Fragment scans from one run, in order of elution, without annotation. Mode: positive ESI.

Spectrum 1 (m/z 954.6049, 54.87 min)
(264.2961 | 368) / (372.2616 | 356) / (504.3487 | 260) / (612.8536 | 745) / (614.5166 | 224) / (628.6758 | 206) / (630.5026 | 279) / (762.6250 | 209) / (772.5535 | 220) / (782.8470 | 355) / (808.6364 | 470) / (823.6462 | 212) / (824.8722 | 399) / (890.5320 | 329) / (894.7092 | 379) / (895.7297 | 351) / (897.5638 | 229) / (909.6381 | 260) / (922.8160 | 291) / (936.1082 | 318) / (936.9127 | 999) / (937.6614 | 328)

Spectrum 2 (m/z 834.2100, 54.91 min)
(183.9916 | 165) / (267.0690 | 74) / (341.0018 | 141) / (355.0657 | 251) / (371.0756 | 353) / (429.0641 | 263) / (445.1029 | 378) / (447.0551 | 50) / (649.5614 | 56) / (650.5461 | 167) / (651.5774 | 59) / (773.6550 | 94) / (774.5951 | 999) / (775.5739 | 300)

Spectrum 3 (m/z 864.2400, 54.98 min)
(184.0801 | 999) / (185.0748 | 181) / (283.2841 | 289) / (341.0977 | 84) / (355.1588 | 264) / (357.1694 | 68) / (371.1923 | 166) / (372.1079 | 70) / (373.1206 | 106) / (429.1893 | 237) / (445.2167 | 105) / (447.1855 | 172) / (503.3276 | 97) / (678.6632 | 74) / (679.6700 | 173) / (776.6986 | 159) / (782.6548 | 699) / (804.7832 | 122) / (805.6576 | 170) / (815.3384 | 121) / (829.3878 | 133) / (846.7092 | 77)

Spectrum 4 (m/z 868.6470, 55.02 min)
(184.0368 | 61) / (361.3295 | 57) / (502.4198 | 69) / (563.4951 | 43) / (564.4054 | 56) / (683.7153 | 999) / (684.7084 | 49) / (781.5715 | 67) / (783.7866 | 108) / (808.7389 | 204) / (809.6206 | 183) / (810.6980 | 913) / (850.6395 | 268)

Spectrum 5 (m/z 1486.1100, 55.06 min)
(599.8569 | 241) / (675.5350 | 155) / (735.7474 | 928) / (736.7930 | 999) / (737.7285 | 172) / (749.9236 | 886) / (750.8398 | 389) / (751.6724 | 313) / (752.7706 | 338) / (753.6763 | 162) / (764.5930 | 199) / (768.5876 | 373) / (784.3799 | 285) / (793.6207 | 158) / (859.7438 | 218) / (951.9900 | 159) / (1078.8206 | 159) / (1109.9912 | 173) / (1374.1595 | 243) / (1404.4105 | 341) / (1443.1268 | 289) / (1469.4865 | 185)

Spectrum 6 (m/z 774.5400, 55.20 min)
(184.0556 | 74) / (386.3128 | 82) / (390.3350 | 121) / (509.3673 | 40) / (633.5946 | 144) / (651.6271 | 86) / (731.5891 | 999)

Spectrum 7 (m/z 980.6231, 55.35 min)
(281.0113 | 341) / (309.3506 | 155) / (327.0042 | 181) / (354.1087 | 159) / (355.1481 | 272) / (370.1653 | 183) / (394.4227 | 170) / (404.3441 | 156) / (429.1173 | 999) / (494.6010 | 151) / (503.1919 | 374) / (578.0601 | 155) / (622.7686 | 181) / (652.4432 | 163) / (768.7234 | 241) / (786.6681 | 206) / (815.3835 | 171) / (877.7217 | 222) / (901.6768 | 176) / (921.3889 | 195) / (962.6899 | 386) / (963.7806 | 325)

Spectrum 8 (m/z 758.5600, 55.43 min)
(184.0285 | 999) / (294.2928 | 321) / (574.5613 | 83) / (575.5776 | 42) / (617.5980 | 48) / (697.6162 | 66) / (698.5603 | 729) / (699.5297 | 304)

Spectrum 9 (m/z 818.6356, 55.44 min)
(184.0061 | 999) / (550.3842 | 128) / (633.7115 | 576) / (676.6818 | 152) / (677.6638 | 406) / (758.6631 | 337) / (759.6432 | 312) / (760.6886 | 524) / (774.6432 | 151) / (775.6119 | 138) / (800.6780 | 268)

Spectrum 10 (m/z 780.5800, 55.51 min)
(104.1066 | 133) / (132.1012 | 47) / (146.9810 | 290) / (184.0722 | 999) / (389.3018 | 84) / (390.3063 | 148) / (391.3101 | 108) / (575.5007 | 109) / (597.4814 | 187)

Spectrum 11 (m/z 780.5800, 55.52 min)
(184.0007 | 44) / (389.3176 | 176) / (390.3401 | 905) / (391.3152 | 999) / (392.2884 | 444) / (393.3069 | 58) / (394.3049 | 62) / (639.6241 | 85) / (721.5399 | 202) / (761.7065 | 82) / (762.6848 | 299)

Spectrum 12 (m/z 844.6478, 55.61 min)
(184.1404 | 77) / (659.7154 | 558) / (660.5181 | 40) / (703.7217 | 191) / (784.5663 | 71) / (785.7599 | 69) / (786.7474 | 999) / (826.8030 | 162)

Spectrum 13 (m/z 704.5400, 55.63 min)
(184.0723 | 999) / (185.0759 | 83) / (313.2720 | 98) / (314.2754 | 137) / (315.2783 | 77) / (339.2878 | 410) / (340.2913 | 656) / (341.2938 | 420) / (364.2593 | 77) / (365.2625 | 106) / (366.2649 | 68)

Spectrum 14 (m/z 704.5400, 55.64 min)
(184.0570 | 148) / (314.2849 | 46) / (339.3101 | 166) / (340.3232 | 302) / (341.3048 | 191) / (364.3078 | 656) / (365.2995 | 999) / (366.2822 | 600) / (390.3088 | 130) / (391.2954 | 219) / (392.3152 | 150) / (686.6216 | 458)

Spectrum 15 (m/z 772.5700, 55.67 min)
(184.0205 | 128) / (603.6200 | 47) / (629.6653 | 85) / (630.6851 | 147) / (631.6288 | 999) / (712.5691 | 59) / (713.5421 | 78) / (729.5702 | 49)

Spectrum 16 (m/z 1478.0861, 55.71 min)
(718.6317 | 999) / (732.6643 | 104) / (744.8095 | 52) / (746.7677 | 51) / (758.5891 | 44) / (760.7258 | 877) / (774.7014 | 174) / (901.7997 | 40) / (915.8700 | 42) / (943.7769 | 96) / (1435.4915 | 44)

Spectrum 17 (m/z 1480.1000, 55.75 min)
(718.6602 | 353) / (719.8152 | 605) / (720.7344 | 569) / (732.8265 | 210) / (734.6416 | 725) / (746.6655 | 999) / (748.6848 | 470) / (756.5865 | 227) / (759.7245 | 88) / (760.6436 | 858) / (761.7513 | 873) / (762.6378 | 586) / (764.9122 | 89) / (775.7008 | 77) / (903.8301 | 74) / (915.9344 | 99) / (918.7452 | 271) / (931.7939 | 80) / (944.7393 | 171) / (1264.1589 | 79) / (1419.9916 | 79) / (1421.2725 | 170)

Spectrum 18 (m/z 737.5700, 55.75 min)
(184.0722 | 999) / (185.0759 | 342) / (186.0767 | 261)

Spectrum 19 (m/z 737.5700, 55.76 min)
(184.0251 | 999) / (185.0053 | 399) / (185.9955 | 314) / (187.0079 | 54)

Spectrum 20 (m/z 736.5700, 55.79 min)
(184.0723 | 999) / (185.0760 | 237) / (186.0767 | 101)

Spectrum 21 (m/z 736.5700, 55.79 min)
(184.0376 | 999) / (185.0149 | 280) / (185.9790 | 115)

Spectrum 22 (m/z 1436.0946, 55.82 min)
(718.6019 | 999) / (719.2343 | 45) / (732.7322 | 187) / (787.0612 | 58) / (901.6169 | 107) / (1377.1515 | 50)

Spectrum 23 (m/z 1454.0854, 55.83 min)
(706.7712 | 40) / (718.6053 | 351) / (719.7003 | 999) / (720.6715 | 716) / (732.7889 | 53) / (733.7695 | 124) / (734.6967 | 653) / (735.7043 | 826) / (736.7371 | 716) / (748.6360 | 143) / (749.6968 | 129) / (750.7719 | 44) / (776.6121 | 41) / (902.9574 | 99) / (918.8091 | 102) / (919.9729 | 76) / (1395.2604 | 80)

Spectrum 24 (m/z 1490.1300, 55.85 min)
(573.6534 | 107) / (697.4621 | 84) / (703.8708 | 164) / (704.8708 | 96) / (730.5592 | 76) / (732.8193 | 102) / (734.7772 | 113) / (748.8912 | 184) / (756.5309 | 999) / (757.4033 | 86) / (758.5986 | 209) / (786.7599 | 295) / (788.6385 | 76) / (800.6234 | 95) / (969.9380 | 119) / (970.9126 | 120) / (1232.8456 | 86) / (1234.1024 | 260) / (1356.0610 | 62) / (1429.1788 | 95) / (1431.2699 | 287) / (1472.0631 | 75)

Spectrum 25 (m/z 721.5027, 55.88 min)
(184.0721 | 999) / (185.0757 | 264) / (186.0766 | 160)

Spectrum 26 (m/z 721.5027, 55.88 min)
(184.0043 | 999) / (184.9984 | 308) / (186.0677 | 197) / (479.4488 | 70) / (480.4295 | 63) / (580.5688 | 90) / (597.6284 | 45) / (703.8160 | 42)

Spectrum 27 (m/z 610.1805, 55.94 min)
(149.0442 | 165) / (221.0833 | 286) / (239.0938 | 139) / (266.9977 | 48) / (281.0500 | 148) / (285.0084 | 314) / (299.0605 | 206) / (344.9751 | 50) / (355.0682 | 999) / (400.9831 | 123) / (415.0349 | 99) / (418.9936 | 74)

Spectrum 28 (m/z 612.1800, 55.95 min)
(149.0440 | 167) / (167.0542 | 44) / (221.0831 | 254) / (222.0835 | 84) / (223.0795 | 107) / (239.0936 | 130) / (241.0905 | 53) / (281.0497 | 114) / (283.0468 | 86) / (285.0082 | 170) / (286.0082 | 72) / (287.0050 | 104) / (299.0602 | 135) / (300.0607 | 59) / (301.0573 | 109) / (355.0680 | 664) / (356.0685 | 425) / (357.0657 | 999) / (402.9806 | 105) / (417.0324 | 122) / (420.9905 | 57) / (491.0523 | 46)

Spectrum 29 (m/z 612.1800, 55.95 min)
(221.0183 | 49) / (281.0063 | 49) / (355.0576 | 665) / (356.0665 | 542) / (357.0605 | 999) / (373.0991 | 58) / (579.2277 | 87) / (595.1757 | 46)

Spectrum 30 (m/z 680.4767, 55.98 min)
(184.0427 | 80) / (535.6316 | 62) / (539.7252 | 225) / (557.6633 | 134) / (561.6401 | 127) / (583.6245 | 97) / (617.7449 | 67) / (624.4186 | 131) / (634.4774 | 62) / (662.5975 | 437) / (663.5551 | 999)

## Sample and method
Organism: Mus musculus
Instrument: LTQ Orbitrap Velos
Study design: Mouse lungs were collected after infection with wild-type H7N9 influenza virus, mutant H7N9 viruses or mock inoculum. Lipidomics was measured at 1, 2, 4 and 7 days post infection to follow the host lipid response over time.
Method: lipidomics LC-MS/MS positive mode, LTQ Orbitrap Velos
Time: 2 days
Material: lung
Project: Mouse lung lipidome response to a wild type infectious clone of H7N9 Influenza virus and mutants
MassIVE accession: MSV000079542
